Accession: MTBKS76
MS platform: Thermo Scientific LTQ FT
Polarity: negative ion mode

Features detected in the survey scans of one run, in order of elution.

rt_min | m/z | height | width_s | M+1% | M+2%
46.55 | 783.403 | 2.3e3 | 27 | 40 | -
46.55 | 641.251 | 1.1e3 | 13 | - | -
46.60 | 655.298 | 1.7e3 | 11 | - | -
46.60 | 857.317 | 7.6e2 | 41 | - | -
46.64 | 484.078 | 3.0e3 | 789 | - | -
46.64 | 615.267 | 2.8e3 | 16 | - | -
46.69 | 349.106 | 6.6e3 | 800 | - | -
46.69 | 673.419 | 1.3e3 | 14 | - | -
46.69 | 235.926 | 7.5e2 | 17 | - | -
46.73 | 590.055 | 5.5e3 | 810 | - | -
46.97 | 440.929 | 3.2e3 | 796 | - | -
46.97 | 409.890 | 7.8e2 | 66 | - | -
47.01 | 741.299 | 6.3e3 | 14 | 39 | -
47.01 | 524.244 | 2.5e3 | 14 | - | -
47.01 | 222.765 | 1.7e3 | 430 | - | -
47.01 | 650.371 | 9.2e2 | 61 | - | -
47.01 | 1043.650 | 7.4e2 | 138 | - | -
47.10 | 448.117 | 1.1e3 | 292 | - | -
47.15 | 657.278 | 3.0e3 | 17 | 29 | -
47.15 | 416.908 | 1.7e3 | 789 | - | -
47.15 | 1076.495 | 9.4e2 | 11 | - | -
47.20 | 805.463 | 9.1e2 | 8 | - | -
47.34 | 1178.435 | 1.2e3 | 501 | - | -
47.43 | 571.277 | 2.6e3 | 14 | - | -
47.43 | 963.504 | 7.9e2 | 184 | - | -
47.47 | 685.241 | 3.9e3 | 16 | 42 | -
47.52 | 639.236 | 4.8e3 | 25 | 35 | -
47.57 | 418.905 | 1.2e3 | 276 | - | -
47.57 | 685.309 | 7.9e2 | 11 | - | -
47.66 | 174.956 | 1.3e3 | 131 | - | -
47.66 | 1454.963 | 8.4e2 | 25 | - | -
47.71 | 719.351 | 9.8e2 | 26 | - | -
47.71 | 1181.612 | 7.8e2 | 165 | - | -
47.75 | 665.252 | 1.1e3 | 17 | - | -
47.75 | 979.444 | 8.4e2 | 12 | - | -
47.75 | 1179.612 | 7.4e2 | 54 | - | -
47.80 | 208.063 | 8.3e2 | 193 | - | -
47.94 | 485.081 | 7.3e2 | 136 | - | -
48.04 | 719.296 | 1.4e3 | 17 | - | -
48.15 | 513.271 | 1.1e3 | 17 | - | -
48.19 | 652.025 | 8.1e2 | 34 | - | -
48.24 | 571.073 | 1.5e3 | 339 | - | -
48.33 | 572.066 | 9.6e2 | 442 | - | -
48.37 | 581.261 | 5.2e3 | 14 | 34 | -
48.37 | 951.520 | 5.1e3 | 11 | 50 | -
48.37 | 649.250 | 9.3e2 | 11 | - | -
48.42 | 1149.703 | 7.7e2 | 133 | - | -
48.47 | 1137.663 | 1.1e3 | 488 | - | -
48.56 | 569.225 | 2.1e3 | 16 | - | -
48.56 | 1117.281 | 8.2e2 | 96 | - | -
48.60 | 613.251 | 3.9e3 | 14 | 30 | -
48.60 | 569.261 | 1.0e3 | 19 | - | -
48.65 | 673.418 | 4.7e3 | 14 | 37 | -
48.69 | 162.954 | 4.5e3 | 87 | 7 | -
48.69 | 1138.661 | 7.5e2 | 56 | - | -
48.78 | 522.249 | 4.8e3 | 15 | - | -
48.84 | 639.237 | 1.6e3 | 15 | 42 | -
48.84 | 685.243 | 1.4e3 | 15 | - | -
48.84 | 280.983 | 1.3e3 | 23 | - | -
48.94 | 525.271 | 1.5e3 | 15 | - | -
48.98 | 592.051 | 3.5e3 | 1124 | - | -
49.13 | 287.953 | 1.3e3 | 724 | - | -
49.27 | 352.986 | 9.7e2 | 17 | - | -
49.27 | 1053.295 | 7.4e2 | 34 | - | -
49.31 | 559.019 | 4.5e3 | 20 | 30 | 75
49.31 | 407.036 | 3.3e3 | 20 | 22 | -
49.31 | 885.459 | 2.3e3 | 17 | 53 | -
49.31 | 581.001 | 1.1e3 | 15 | - | -
49.31 | 151.003 | 1.1e3 | 10 | - | -
49.31 | 329.020 | 9.3e2 | 15 | - | -
49.35 | 491.031 | 8.4e3 | 15 | 24 | 63
49.35 | 513.013 | 4.6e3 | 15 | 22 | 55
49.35 | 688.159 | 4.2e3 | 15 | 41 | -
49.35 | 401.019 | 3.0e3 | 17 | 28 | -
49.35 | 657.123 | 2.7e3 | 9 | 35 | -
49.35 | 453.042 | 2.2e3 | 15 | - | -
49.35 | 642.154 | 1.8e3 | 17 | - | -
49.35 | 447.025 | 1.7e3 | 20 | - | -
49.35 | 763.100 | 1.7e3 | 12 | - | -
49.35 | 307.038 | 1.6e3 | 15 | - | -
49.35 | 1371.751 | 1.3e3 | 12 | 72 | -
49.35 | 734.980 | 1.2e3 | 15 | - | -
49.35 | 652.198 | 1.2e3 | 15 | - | -
49.35 | 521.029 | 1.1e3 | 9 | - | -
49.35 | 350.987 | 1.0e3 | 9 | - | -
49.35 | 862.123 | 9.7e2 | 12 | - | -
49.35 | 627.007 | 9.6e2 | 17 | - | -
49.35 | 366.113 | 8.4e2 | 96 | - | -
49.35 | 396.104 | 7.3e2 | 34 | - | -
49.38 | 317.067 | 1.6e3 | 12 | - | -
49.38 | 416.992 | 9.7e2 | 15 | - | -
49.46 | 224.763 | 1.1e3 | 504 | - | -
49.59 | 380.129 | 4.1e3 | 810 | - | -
49.59 | 657.278 | 1.7e3 | 16 | 35 | -
49.64 | 522.885 | 7.6e2 | 38 | - | -
49.64 | 665.340 | 7.5e2 | 11 | - | -
49.69 | 650.371 | 8.0e2 | 150 | - | -
49.74 | 698.217 | 2.2e3 | 787 | - | -
49.74 | 384.079 | 1.2e3 | 401 | - | -
49.87 | 329.234 | 1.7e3 | 29 | - | -
49.92 | 729.278 | 7.8e2 | 50 | - | -
50.02 | 513.272 | 9.8e2 | 12 | - | -
50.07 | 469.245 | 2.9e3 | 14 | 17 | -
50.07 | 945.323 | 9.3e2 | 502 | - | -
50.12 | 671.402 | 1.1e3 | 11 | - | -
50.39 | 991.515 | 1.1e3 | 11 | - | -
50.44 | 589.288 | 1.3e3 | 16 | - | -
50.49 | 599.272 | 1.8e3 | 17 | - | -
50.49 | 339.049 | 1.6e3 | 22 | - | -
50.49 | 620.172 | 1.5e3 | 17 | 28 | -
50.49 | 491.031 | 1.2e3 | 19 | - | -
50.49 | 385.055 | 8.1e2 | 17 | - | -
50.72 | 276.921 | 1.4e3 | 746 | - | -
50.76 | 610.301 | 1.8e3 | 14 | - | -
50.76 | 651.364 | 7.6e2 | 17 | - | -
50.86 | 164.951 | 8.2e2 | 223 | - | -
50.86 | 557.297 | 8.1e2 | 12 | - | -
50.96 | 1365.982 | 7.5e2 | 141 | - | -
51.05 | 310.164 | 1.7e3 | 17 | - | -
51.10 | 242.176 | 7.6e3 | 17 | 13 | -
51.10 | 591.287 | 7.5e2 | 14 | - | -
51.10 | 600.099 | 7.4e2 | 170 | - | -
51.15 | 160.957 | 7.0e3 | 304 | - | -
51.15 | 728.274 | 2.5e3 | 796 | - | -
51.15 | 219.966 | 2.2e3 | 383 | - | -
51.15 | 1181.612 | 9.3e2 | 34 | 47 | -
51.19 | 829.323 | 2.3e3 | 792 | - | -
51.38 | 1265.989 | 9.3e2 | 57 | - | -
51.57 | 599.272 | 1.5e3 | 14 | - | -
51.66 | 729.392 | 7.3e2 | 54 | - | -
51.76 | 485.082 | 8.7e2 | 26 | - | -
52.00 | 221.963 | 1.5e3 | 388 | - | -
52.09 | 552.066 | 1.0e3 | 318 | - | -
52.19 | 278.918 | 1.2e3 | 724 | - | -
52.34 | 591.058 | 1.6e3 | 688 | - | -
52.34 | 1179.612 | 7.3e2 | 132 | - | -
52.43 | 1052.296 | 1.1e3 | 46 | - | -
52.86 | 599.272 | 1.4e3 | 17 | - | -
52.86 | 1323.658 | 7.3e2 | 49 | - | -
52.90 | 555.246 | 3.6e3 | 14 | 29 | -
52.90 | 511.256 | 1.2e3 | 12 | - | -
53.40 | 629.283 | 8.2e2 | 12 | - | -
53.44 | 422.925 | 1.3e3 | 771 | - | -
53.44 | 222.765 | 1.2e3 | 237 | - | -
53.49 | 289.950 | 9.4e2 | 303 | - | -
53.59 | 174.956 | 1.1e3 | 162 | - | -
53.59 | 180.973 | 9.2e2 | 274 | - | -
53.68 | 162.954 | 4.7e3 | 248 | 8 | -
53.73 | 1005.289 | 7.5e2 | 76 | - | -
53.82 | 160.957 | 7.5e3 | 308 | - | -
54.02 | 302.151 | 7.4e2 | 170 | - | -
54.26 | 594.048 | 7.3e2 | 198 | - | -
54.31 | 164.951 | 9.0e2 | 188 | - | -
54.41 | 462.912 | 5.2e3 | 1666 | - | -
54.41 | 1321.656 | 1.8e3 | 662 | - | -
54.46 | 460.914 | 4.0e3 | 790 | - | -
54.56 | 1106.544 | 2.7e3 | 14 | 51 | -
54.66 | 623.241 | 4.3e3 | 17 | 42 | -
54.66 | 669.246 | 4.1e3 | 17 | 35 | -
54.66 | 668.253 | 2.5e3 | 786 | - | -
54.85 | 208.063 | 7.5e2 | 347 | - | -
54.90 | 329.234 | 2.1e3 | 17 | - | -
54.99 | 564.332 | 9.1e3 | 156 | - | -
55.04 | 623.241 | 3.7e3 | 18 | - | -
55.19 | 565.335 | 2.6e3 | 141 | 23 | -
55.34 | 687.410 | 1.1e3 | 266 | - | -
55.38 | 738.297 | 1.0e3 | 108 | - | -
55.38 | 789.355 | 9.1e2 | 160 | - | -
55.38 | 720.200 | 7.4e2 | 91 | - | -
55.47 | 632.320 | 1.3e3 | 150 | - | -
55.53 | 394.977 | 1.6e3 | 24 | - | -
55.58 | 330.980 | 3.6e3 | 21 | - | -
55.78 | 679.403 | 8.2e2 | 195 | - | -
55.82 | 551.255 | 1.7e3 | 186 | - | -
55.92 | 499.256 | 3.9e3 | 14 | 24 | -
55.92 | 375.294 | 2.2e3 | 317 | - | -
55.97 | 304.113 | 3.1e3 | 786 | - | -
55.97 | 174.956 | 9.9e2 | 67 | - | -
56.02 | 164.951 | 9.4e2 | 108 | - | -
56.17 | 738.510 | 2.8e3 | 215 | - | -
56.17 | 669.257 | 8.6e2 | 48 | - | -
56.17 | 1138.664 | 8.4e2 | 14 | - | -
56.21 | 832.509 | 2.9e3 | 155 | - | -
56.21 | 678.400 | 1.9e3 | 227 | - | -
56.26 | 712.494 | 1.5e3 | 152 | 47 | -
56.32 | 619.423 | 7.3e3 | 274 | 40 | 9
56.32 | 549.259 | 2.2e3 | 275 | 33 | -
56.32 | 659.372 | 7.5e2 | 18 | - | -
56.42 | 702.510 | 3.5e3 | 189 | 44 | -
56.42 | 824.547 | 2.2e3 | 137 | - | -
56.42 | 687.580 | 1.4e3 | 172 | 55 | -
56.42 | 729.393 | 7.3e2 | 106 | - | -
56.51 | 834.524 | 1.8e3 | 92 | - | -
56.51 | 739.514 | 1.6e3 | 142 | - | -
56.51 | 827.566 | 1.4e3 | 153 | - | -
56.55 | 1319.657 | 1.9e3 | 664 | - | -
56.55 | 1050.298 | 1.8e3 | 331 | - | -
56.55 | 219.966 | 1.8e3 | 23 | - | -
56.67 | 267.096 | 2.6e3 | 8 | - | -
56.69 | 509.017 | 7.8e3 | 20 | - | -
